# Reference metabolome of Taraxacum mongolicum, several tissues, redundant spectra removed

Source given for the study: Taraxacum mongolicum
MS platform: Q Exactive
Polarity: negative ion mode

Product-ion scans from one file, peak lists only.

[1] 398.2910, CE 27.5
strong (>30%): 59.013
medium (5-30%): 96.959

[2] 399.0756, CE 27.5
strong (>30%): 96.959
medium (5-30%): 120.995 87.008 79.956 59.013

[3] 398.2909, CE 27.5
strong (>30%): 59.012
medium (5-30%): 338.270 61.987
weak (<5%): 96.959

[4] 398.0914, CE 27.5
strong (>30%): 96.959
medium (5-30%): 398.091 87.007 81.952 79.956 59.013
weak (<5%): 318.135

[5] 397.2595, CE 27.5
strong (>30%): 311.186 267.196 255.160 199.133 179.107 153.127 96.959 59.013
medium (5-30%): 397.259 379.248 315.137 299.163 229.144 141.091

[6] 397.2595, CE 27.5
strong (>30%): 311.186 267.196 255.160 199.133 179.107 153.127 96.959 59.013
medium (5-30%): 397.259 379.248 315.137 299.163 229.144 141.091

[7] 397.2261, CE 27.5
strong (>30%): 397.226 96.959
medium (5-30%): 79.956
weak (<5%): 122.975 59.013

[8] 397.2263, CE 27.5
strong (>30%): 397.226 96.959
medium (5-30%): 122.975 79.956

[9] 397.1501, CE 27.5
strong (>30%): 139.039
medium (5-30%): 121.028 113.023 93.033 71.013
weak (<5%): 85.028 59.013

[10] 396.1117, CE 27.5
strong (>30%): 79.956
medium (5-30%): 96.959

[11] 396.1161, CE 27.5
strong (>30%): 396.116 118.899 99.925
medium (5-30%): 360.140 150.888 135.901 134.894 116.927 115.919
weak (<5%): 119.899

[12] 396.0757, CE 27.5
strong (>30%): 96.959
medium (5-30%): 396.076
